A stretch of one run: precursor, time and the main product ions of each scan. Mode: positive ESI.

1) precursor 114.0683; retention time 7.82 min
68.0512:101 72.9389:411 86.0618:26 86.0731:84 90.9496:155 91.0028:83 100.0079:28 104.0837:18 108.9600:31 114.0681:999

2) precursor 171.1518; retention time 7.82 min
55.0558:114 71.9311:59 72.0462:569 72.9389:77 78.9988:128 83.0874:182 89.0728:679 89.9417:101 97.0095:779 107.9523:109 120.0255:369 125.9629:117 130.0099:376 130.9683:158 148.0206:893 148.9792:438 171.1516:999

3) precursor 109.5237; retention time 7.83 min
78.0005:76 86.0083:54 87.0059:999 96.0113:135

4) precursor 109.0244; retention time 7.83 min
77.0028:102 78.0005:44 86.0083:999 87.0059:603 95.0136:159 96.0113:76 98.0153:86 109.0244:55

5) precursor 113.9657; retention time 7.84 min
68.0513:280 72.0462:58 72.9389:999 86.0618:50 86.0733:310 90.9496:316 91.0028:151 100.0080:81 104.0838:62 108.9603:52 113.9656:196

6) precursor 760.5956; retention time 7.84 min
60.0825:83 86.0983:361 125.0019:220 184.0762:999 760.5944:588

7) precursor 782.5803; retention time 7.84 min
60.0825:97 71.0747:48 86.0983:433 125.0019:253 146.9841:57 184.0761:999 782.5796:816

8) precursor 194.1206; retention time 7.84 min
58.0668:204 70.9436:44 82.9350:30 107.0510:65 111.9703:58 125.9662:29 129.9811:49 135.0461:603 138.0684:32 141.9725:66 170.9752:66 194.1205:999

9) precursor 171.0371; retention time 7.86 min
55.0559:119 72.0462:578 72.9389:75 78.9989:156 83.0874:181 84.0463:57 89.0728:705 89.9418:63 97.0095:857 120.0256:478 125.9630:67 130.0099:410 130.0519:40 130.9685:76 148.0207:999 148.9793:263 171.0365:79

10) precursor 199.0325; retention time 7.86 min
55.9360:75 74.0982:187 78.9988:92 97.0095:229 100.0776:63 106.9939:397 125.0046:999 128.9528:116 130.0099:59 135.9472:47 146.9636:111 148.0206:101 153.9582:44 158.0052:433 158.9639:54 176.0160:346

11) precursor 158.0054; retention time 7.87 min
78.9989:115 97.0095:417 106.9939:264 112.1141:51 120.0256:48 125.0045:999 130.0099:50 148.0207:154

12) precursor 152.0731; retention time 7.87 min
70.9436:50 79.0006:87 87.0059:56 88.0061:971 97.0115:816 99.0156:47 100.0163:104 106.0168:50 110.0620:831 111.0222:737 111.9703:49 115.9661:215 116.9742:56 120.0276:45 129.9809:41 133.9768:151 134.0620:39 138.9819:71 152.0729:999

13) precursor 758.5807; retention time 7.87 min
60.0825:91 71.0747:43 86.0983:404 125.0019:251 184.0761:999 758.5797:616

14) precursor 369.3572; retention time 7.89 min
55.0558:68 57.0716:67 67.0560:89 69.0717:87 81.0717:195 83.0874:71 93.0718:79 95.0875:204 97.1032:54 105.0718:100 107.0876:71 109.1032:171 119.0874:90 121.1033:65 123.1187:54 133.1032:82 135.1188:122 147.1190:238 149.1346:57 161.1348:160 175.1501:51 369.3570:999

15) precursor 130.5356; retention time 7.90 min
56.0510:46 67.9365:62 78.9989:107 84.0463:432 84.0827:757 85.0087:225 85.0860:42 94.0139:41 97.0096:999 108.0247:133 120.0256:338 125.9632:47

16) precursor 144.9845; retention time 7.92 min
62.9308:276 71.0509:66 99.0460:319 103.9575:56 121.9682:999 127.0411:103 144.9842:169

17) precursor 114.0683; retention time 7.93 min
68.0512:93 72.0461:22 72.9389:333 86.0617:23 86.0732:96 90.9495:145 91.0028:72 100.0077:25 104.0836:30 108.9604:43 114.0681:999

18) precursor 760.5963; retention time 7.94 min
60.0825:78 86.0983:351 125.0018:219 184.0761:999 760.5944:606

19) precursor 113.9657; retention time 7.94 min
68.0512:288 69.0717:44 72.0461:68 72.9389:999 86.0619:43 86.0732:261 86.0982:40 90.9496:375 91.0028:119 100.0079:67 104.0840:74 108.9604:55 113.9656:209

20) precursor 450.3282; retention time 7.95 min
76.0411:192 81.0717:93 93.0717:64 95.0874:87 105.0718:68 107.0875:103 109.1032:67 119.0875:64 121.1032:72 133.1031:74 135.1189:95 145.1032:58 147.1188:73 159.1191:68 161.1348:66 211.1512:62 215.1825:80 321.2621:112 339.2731:118 414.3059:999 432.3168:446 450.3275:334

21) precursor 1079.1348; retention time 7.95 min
55.0559:97 56.0512:185 70.0669:807 72.0826:410 74.0619:134 84.0463:507 84.0827:999 86.0983:384 91.0562:231 101.0729:132 102.0570:102 103.0561:151 119.0512:94 120.0828:937 121.0862:77 129.1043:625 130.0520:107 136.0778:479 141.1043:105 147.0786:121 169.0997:77 288.1596:116

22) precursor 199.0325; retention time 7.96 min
55.9361:52 74.0983:218 78.9988:72 97.0095:235 100.0777:60 106.9939:330 125.0046:999 128.9529:94 130.0101:48 135.9474:46 146.9636:108 148.0207:128 158.0053:442 158.9638:65 176.0161:416

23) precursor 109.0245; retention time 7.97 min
74.9994:52 77.0028:95 78.0005:79 86.0083:999 87.0059:871 95.0136:135 96.0113:113 98.0154:100 109.0245:63

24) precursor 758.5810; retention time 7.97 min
60.0825:78 86.0983:353 125.0018:219 184.0761:999 758.5793:555

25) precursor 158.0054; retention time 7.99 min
78.9989:118 97.0095:437 106.9939:269 112.1141:62 120.0257:49 125.0046:999 130.0096:50 148.0207:165

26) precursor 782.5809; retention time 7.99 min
60.0825:84 86.0983:417 125.0018:238 184.0760:999 782.5796:661

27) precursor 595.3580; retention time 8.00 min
124.0777:111 138.0934:47 180.1046:999 303.1746:121 470.2711:44 595.3570:413

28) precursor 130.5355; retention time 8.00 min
56.0512:49 67.9366:58 71.9312:58 78.9989:101 84.0462:479 84.0826:849 85.0086:240 85.0861:55 88.0061:48 97.0095:999 108.0248:165 120.0255:338 125.9630:46

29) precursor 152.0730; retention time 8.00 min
79.0006:99 87.0059:73 88.0061:999 97.0115:768 99.0157:41 100.0162:108 106.0168:47 110.0620:730 111.0222:731 111.9703:43 115.9661:235 116.9743:45 120.0276:44 133.9766:138 138.9822:83 152.0729:870

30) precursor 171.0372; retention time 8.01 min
55.0559:143 57.0715:143 72.0462:630 72.9389:56 73.0302:95 78.9989:157 83.0873:156 84.0462:58 89.0728:655 89.9419:67 97.0095:878 107.9524:59 120.0256:449 125.9628:66 128.9527:45 129.9543:48 130.0098:408 130.9682:114 143.0417:40 148.0206:999 148.9791:308 171.0366:84

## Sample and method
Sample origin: Homo sapiens
Study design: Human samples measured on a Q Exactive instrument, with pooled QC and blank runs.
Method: Q Exactive
Project: data grenoble-08-06-2020-blabla
